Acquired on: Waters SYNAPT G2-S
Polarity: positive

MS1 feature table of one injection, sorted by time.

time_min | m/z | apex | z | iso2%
3.45 | 240.120 | 6.0e2 | - | -
3.45 | 211.108 | 5.4e2 | - | -
3.45 | 282.182 | 5.4e2 | - | -
3.45 | 191.106 | 5.2e2 | - | -
3.47 | 153.040 | 8.1e2 | - | -
3.47 | 258.115 | 7.3e2 | - | -
3.47 | 388.393 | 6.9e2 | - | -
3.47 | 615.402 | 6.6e2 | 1 | -
3.47 | 220.061 | 6.4e2 | - | -
3.47 | 210.112 | 6.4e2 | - | -
3.47 | 303.138 | 5.7e2 | - | -
3.47 | 189.053 | 5.5e2 | - | -
3.47 | 152.070 | 5.5e2 | - | -
3.47 | 168.102 | 4.8e2 | - | -
3.48 | 210.102 | 5.1e2 | - | -
3.50 | 154.086 | 1.2e3 | - | -
3.50 | 268.165 | 7.0e2 | - | -
3.50 | 343.148 | 5.9e2 | - | -
3.50 | 438.237 | 5.3e2 | - | -
3.50 | 238.069 | 5.0e2 | - | -
3.50 | 504.121 | 4.8e2 | - | -
3.53 | 182.067 | 1.7e3 | - | -
3.53 | 194.103 | 1.5e3 | - | -
3.53 | 310.212 | 1.4e3 | - | -
3.53 | 133.065 | 1.3e3 | - | -
3.53 | 493.280 | 1.2e3 | - | -
3.53 | 309.110 | 1.2e3 | 1 | -
3.53 | 267.101 | 1.0e3 | - | -
3.53 | 835.242 | 1.0e3 | - | -
3.53 | 365.101 | 9.8e2 | - | -
3.53 | 259.074 | 8.1e2 | - | -
3.53 | 339.122 | 7.5e2 | - | -
3.53 | 296.159 | 6.5e2 | - | -
3.53 | 423.197 | 5.3e2 | - | -
3.53 | 255.102 | 5.0e2 | - | -
3.53 | 304.165 | 4.9e2 | - | -
3.53 | 401.121 | 4.8e2 | - | -
3.55 | 123.044 | 2.4e3 | - | -
3.55 | 308.104 | 2.4e3 | - | -
3.55 | 419.133 | 2.0e3 | 1 | -
3.55 | 441.114 | 1.8e3 | 1 | -
3.55 | 107.049 | 1.7e3 | - | -
3.55 | 362.369 | 1.5e3 | - | -
3.55 | 305.303 | 1.3e3 | - | -
3.55 | 319.135 | 1.2e3 | - | -
3.55 | 373.240 | 7.4e2 | - | -
3.55 | 191.143 | 7.2e2 | - | -
3.55 | 234.133 | 5.3e2 | - | -
3.55 | 762.219 | 5.0e2 | - | -
3.56 | 273.076 | 2.3e3 | - | -
3.56 | 237.149 | 2.0e3 | 1 | -
3.56 | 147.044 | 1.9e3 | - | -
3.56 | 229.155 | 1.8e3 | 1 | -
3.56 | 449.107 | 1.2e3 | - | -
3.56 | 269.149 | 1.0e3 | - | -
3.56 | 282.145 | 8.0e2 | 1 | -
3.56 | 326.148 | 5.7e2 | - | -
3.58 | 266.150 | 1.1e3 | - | -
3.58 | 195.114 | 1.1e3 | - | -
3.58 | 182.190 | 8.1e2 | - | -
3.58 | 315.049 | 7.4e2 | - | -
3.58 | 119.050 | 6.9e2 | - | -
3.60 | 167.081 | 9.7e2 | - | -
3.60 | 553.293 | 7.3e2 | 1 | -
3.60 | 137.071 | 7.2e2 | - | -
3.60 | 305.160 | 6.5e2 | - | -
3.60 | 292.165 | 6.0e2 | - | -
3.60 | 209.153 | 5.5e2 | - | -
3.60 | 153.055 | 5.3e2 | - | -
3.60 | 319.175 | 5.0e2 | - | -
3.60 | 173.132 | 4.8e2 | - | -
3.61 | 165.066 | 1.8e3 | - | -
3.61 | 223.135 | 5.2e2 | - | -
3.61 | 160.097 | 4.9e2 | - | -
3.63 | 213.087 | 1.1e3 | - | -
3.63 | 268.117 | 7.9e2 | - | -
3.63 | 245.115 | 5.1e2 | - | -
3.65 | 199.064 | 8.2e2 | - | -
3.65 | 121.065 | 5.4e2 | - | -
3.67 | 285.084 | 8.8e2 | - | -
3.67 | 290.150 | 7.5e2 | - | -
3.68 | 285.123 | 1.2e3 | - | -
3.68 | 302.150 | 7.6e2 | - | -
3.68 | 190.050 | 6.3e2 | - | -
3.68 | 158.447 | 6.0e2 | - | -
3.68 | 158.403 | 5.7e2 | - | -
3.68 | 223.132 | 5.6e2 | - | -
3.68 | 236.055 | 5.1e2 | - | -
3.68 | 181.097 | 5.0e2 | - | -
3.70 | 140.107 | 1.4e3 | - | -
3.70 | 112.112 | 9.0e2 | - | -
3.72 | 256.104 | 2.2e3 | - | -
3.72 | 322.939 | 7.4e2 | - | -
3.73 | 272.063 | 7.7e2 | - | -
3.73 | 179.046 | 7.0e2 | - | -
3.73 | 155.045 | 6.9e2 | - | -
3.73 | 197.118 | 6.3e2 | - | -
3.75 | 162.055 | 1.5e3 | 1 | -
3.75 | 158.081 | 1.0e3 | - | -
3.75 | 306.964 | 8.6e2 | - | -
